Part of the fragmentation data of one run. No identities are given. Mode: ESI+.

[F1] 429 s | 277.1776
# peak_mz | I
262.110 | 5
245.086 | 5
229.055 | 6
214.110 | 5
197.067 | 5
196.066 | 100
181.043 | 14
179.039 | 16
164.016 | 9
148.064 | 48

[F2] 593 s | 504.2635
# peak_mz | I
504.263 | 100
487.254 | 9
486.251 | 14
468.241 | 3

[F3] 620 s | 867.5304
# peak_mz | I
867.530 | 100
865.518 | 3

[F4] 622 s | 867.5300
# peak_mz | I
867.529 | 100
865.511 | 3
158.965 | 5

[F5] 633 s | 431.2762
# peak_mz | I
431.276 | 100
356.265 | 5

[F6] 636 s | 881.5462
# peak_mz | I
881.544 | 100
879.530 | 4
226.951 | 4
200.954 | 3

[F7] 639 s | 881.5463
# peak_mz | I
881.545 | 100
879.532 | 5
226.951 | 7

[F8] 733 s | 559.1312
# peak_mz | I
559.131 | 100
358.069 | 3
357.068 | 7
356.069 | 8
355.071 | 6
299.063 | 2
283.052 | 3
282.050 | 6
281.052 | 6
268.996 | 9
267.999 | 4
267.000 | 8
265.022 | 2
225.063 | 3
225.043 | 2
224.064 | 4
223.064 | 9
216.943 | 2
209.030 | 3
208.032 | 3
207.033 | 9

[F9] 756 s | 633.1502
# peak_mz | I
633.149 | 100
373.096 | 1
371.099 | 1
361.029 | 1
359.065 | 1
358.067 | 2
357.067 | 10
356.070 | 9
355.069 | 13
344.014 | 1
343.014 | 2
342.017 | 4
341.018 | 5
300.063 | 1
299.062 | 1
297.084 | 1
286.011 | 1
285.043 | 1
285.009 | 1
284.048 | 1
283.049 | 3
282.052 | 3
281.051 | 8
270.998 | 1
269.997 | 1
268.998 | 4
268.000 | 5
266.999 | 10
226.952 | 1
225.062 | 2
224.064 | 3
223.064 | 7
209.030 | 2
208.033 | 1
207.033 | 6
158.966 | 1

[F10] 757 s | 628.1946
# peak_mz | I
611.155 | 4
429.086 | 5
359.030 | 4
357.067 | 20
356.069 | 27
355.070 | 100
343.016 | 6
342.017 | 13
341.018 | 31
299.061 | 5
297.083 | 9
285.010 | 8
282.053 | 9
281.051 | 42
268.996 | 6
267.999 | 12
266.999 | 67
225.061 | 7
225.046 | 5
224.066 | 7
223.065 | 40
216.942 | 12
208.033 | 5
207.033 | 21
149.048 | 6
147.067 | 5

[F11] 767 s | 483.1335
# peak_mz | I
483.132 | 100
358.069 | 12
357.065 | 24
356.070 | 20
355.069 | 7
340.041 | 5
300.062 | 12
299.060 | 5
287.007 | 6
286.010 | 8
285.050 | 7
285.011 | 10
284.048 | 16
283.049 | 30
282.052 | 67
281.052 | 47
269.997 | 7
268.996 | 20
268.000 | 23
266.999 | 34
226.047 | 6
225.061 | 11
225.044 | 7
224.066 | 16
223.081 | 8
223.063 | 19
222.087 | 13
221.085 | 18
209.031 | 20
208.034 | 33
207.034 | 27
200.952 | 9
148.956 | 6

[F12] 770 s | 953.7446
# peak_mz | I
953.744 | 100
411.188 | 8
297.296 | 5
226.952 | 8
200.952 | 6

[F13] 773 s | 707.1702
# peak_mz | I
707.168 | 100
432.087 | 1
431.086 | 2
430.088 | 2
429.089 | 2
373.098 | 1
371.100 | 1
360.030 | 1
359.067 | 1
359.027 | 2
358.069 | 2
357.068 | 8
356.070 | 8
355.070 | 14
344.016 | 1
343.016 | 5
342.018 | 6
341.018 | 11
299.061 | 1
297.082 | 1
286.010 | 1
285.009 | 1
283.049 | 2
282.052 | 4
281.051 | 8
268.996 | 3
267.999 | 3
266.999 | 8
225.061 | 1
224.065 | 1
223.065 | 6
209.031 | 1
208.034 | 2
207.033 | 4
148.069 | 1
147.068 | 2

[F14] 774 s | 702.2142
# peak_mz | I
430.089 | 6
429.088 | 15
371.101 | 12
359.028 | 7
357.068 | 15
356.071 | 30
355.070 | 100
343.016 | 9
342.018 | 23
341.018 | 56
299.062 | 6
297.082 | 6
285.009 | 7
283.050 | 8
282.052 | 11
281.051 | 49
268.998 | 5
268.000 | 9
267.000 | 40
225.062 | 4
224.064 | 5
223.064 | 31
221.085 | 7
208.033 | 4
207.034 | 18
149.047 | 5
147.068 | 9

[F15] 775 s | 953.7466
# peak_mz | I
953.745 | 100
950.819 | 2
311.315 | 3
297.296 | 3
226.950 | 3
200.952 | 6
193.056 | 2
158.966 | 3

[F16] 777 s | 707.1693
# peak_mz | I
707.168 | 100
672.431 | 5
368.898 | 5
367.299 | 9
357.067 | 16
356.072 | 17
355.069 | 24
343.014 | 7
342.019 | 17
341.017 | 21
283.050 | 5
282.052 | 9
281.050 | 15
268.995 | 5
268.000 | 13
266.998 | 12
223.064 | 13
207.035 | 6

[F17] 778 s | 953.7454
# peak_mz | I
953.743 | 100
949.820 | 2
530.429 | 2
445.332 | 2
311.312 | 3
298.300 | 2
297.299 | 2
277.147 | 2
226.951 | 4
200.952 | 2
158.966 | 2

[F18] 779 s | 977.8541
# peak_mz | I
977.854 | 100
938.857 | 5
937.854 | 3
226.952 | 7
200.954 | 3
158.966 | 4

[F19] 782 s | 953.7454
# peak_mz | I
953.745 | 100
950.817 | 3
949.824 | 2
529.430 | 2
446.339 | 2
381.390 | 3
311.314 | 2
297.297 | 5
226.951 | 5
200.955 | 3
193.053 | 2
179.003 | 2

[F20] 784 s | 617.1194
# peak_mz | I
617.117 | 100
359.065 | 2
358.065 | 3
357.068 | 8
356.070 | 9
355.069 | 11
300.063 | 2
299.062 | 2
284.049 | 3
283.049 | 14
282.052 | 13
281.051 | 26
268.997 | 2
267.999 | 2
266.999 | 4
265.019 | 1
225.060 | 3
225.044 | 3
224.065 | 4
223.064 | 9
209.030 | 3
208.034 | 3
207.033 | 9
191.002 | 2

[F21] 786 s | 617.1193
# peak_mz | I
617.118 | 100
358.070 | 1
357.067 | 5
356.070 | 6
355.070 | 8
301.059 | 1
300.063 | 2
299.061 | 2
297.082 | 1
285.048 | 1
284.050 | 2
283.048 | 9
282.052 | 11
281.051 | 19
268.998 | 1
268.000 | 2
267.000 | 2
266.023 | 1
225.061 | 2
225.044 | 1
224.065 | 2
223.064 | 7
216.942 | 1
209.031 | 2
208.034 | 3
207.032 | 8
174.953 | 1

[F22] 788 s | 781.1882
# peak_mz | I
781.186 | 100
431.087 | 2
430.089 | 2
429.088 | 3
416.036 | 1
415.035 | 1
373.099 | 1
372.101 | 1
371.101 | 3
359.028 | 1
358.068 | 3
357.068 | 8
356.070 | 15
355.069 | 23
344.017 | 1
343.016 | 5
342.018 | 6
341.018 | 12
299.061 | 2
297.081 | 1
285.010 | 1
283.049 | 4
282.052 | 5
281.051 | 13
268.997 | 2
267.999 | 3
266.999 | 9
225.061 | 1
224.064 | 2
223.064 | 7
221.085 | 1
208.033 | 1
207.033 | 4
149.047 | 2
147.068 | 2

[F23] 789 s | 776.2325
# peak_mz | I
430.089 | 5
429.087 | 14
415.035 | 6
371.100 | 11
359.028 | 7
357.067 | 16
356.070 | 30
355.070 | 100
343.015 | 9
342.017 | 14
341.017 | 49
299.062 | 7
297.081 | 6
285.009 | 5
283.048 | 5
282.051 | 12
281.051 | 47
267.999 | 6
266.999 | 34
223.064 | 22
221.086 | 5
207.033 | 13
147.068 | 8

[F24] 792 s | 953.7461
# peak_mz | I
953.744 | 100
949.815 | 1
529.426 | 3
445.332 | 2
381.387 | 2
311.314 | 2
298.302 | 2
297.297 | 2
277.146 | 2
263.095 | 1
226.952 | 6
200.953 | 2
193.055 | 2
179.002 | 1

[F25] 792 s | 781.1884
# peak_mz | I
781.188 | 100
430.088 | 5
429.089 | 7
359.030 | 5
358.066 | 4
357.066 | 14
356.069 | 23
355.069 | 31
343.017 | 7
342.017 | 13
341.019 | 21
283.048 | 6
282.052 | 8
281.052 | 29
268.998 | 5
267.999 | 6
266.999 | 14
225.045 | 4
223.065 | 10
207.032 | 10
200.954 | 6
158.966 | 4
147.067 | 7

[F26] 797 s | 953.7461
# peak_mz | I
953.743 | 100
951.878 | 2
699.623 | 2
529.426 | 2
481.202 | 1
446.339 | 2
445.333 | 3
439.215 | 2
311.311 | 1
298.301 | 2
297.296 | 4
226.952 | 3
200.953 | 2
193.054 | 2
179.002 | 1

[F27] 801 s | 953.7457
# peak_mz | I
953.743 | 100
950.828 | 1
949.827 | 1
546.868 | 1
530.427 | 2
529.431 | 2
445.335 | 1
329.320 | 1
315.309 | 1
297.295 | 2
226.952 | 3
200.952 | 3
179.001 | 1
158.967 | 2

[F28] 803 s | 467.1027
# peak_mz | I
467.101 | 100
361.032 | 2
360.024 | 2
345.014 | 2
344.016 | 4
343.014 | 14
342.017 | 15
341.016 | 7
326.985 | 1
325.986 | 2
324.989 | 1
281.049 | 1
216.942 | 1
209.032 | 2
208.035 | 2
207.034 | 5
190.943 | 2
149.065 | 3
148.069 | 2
147.068 | 5

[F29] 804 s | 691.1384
# peak_mz | I
691.137 | 100
431.086 | 1
430.086 | 2
429.088 | 2
410.890 | 1
358.068 | 2
357.068 | 7
356.071 | 9
355.069 | 17
352.916 | 2
343.017 | 2
342.018 | 1
341.017 | 3
300.065 | 1
299.063 | 2
285.011 | 1
284.928 | 1
284.051 | 2
283.048 | 6
282.052 | 7
281.051 | 16
269.998 | 1
268.997 | 2
268.000 | 4
267.000 | 7
265.019 | 1
225.063 | 2
225.044 | 1
224.066 | 3
223.064 | 9
216.942 | 3
209.031 | 1
208.034 | 2
207.033 | 7
200.955 | 1
191.001 | 1

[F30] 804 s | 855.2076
# peak_mz | I
855.205 | 100
431.087 | 3
430.088 | 3
429.088 | 3
415.036 | 1
373.098 | 1
372.101 | 2
371.100 | 3
359.027 | 1
358.068 | 3
357.067 | 9
356.070 | 13
355.069 | 27
344.017 | 1
343.016 | 3
342.018 | 5
341.017 | 12
299.062 | 2
297.082 | 1
283.048 | 2
282.052 | 5
281.051 | 10
268.997 | 2
268.000 | 2
266.999 | 8
223.064 | 3
207.034 | 3
147.068 | 2

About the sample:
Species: Streptomyces
Mass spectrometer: Bruker maXis ESI Quadrupole TOF
Study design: Extracts of many Streptomyces strains, mostly insect-associated, were profiled by untargeted LC-MS metabolomics to compare chemical diversity. Each run is a different strain grown on agar, so the design is a strain survey without defined replicate groups.
This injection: material: agar culture extract; extract: methanol, solid phase extraction; medium: YPM agar
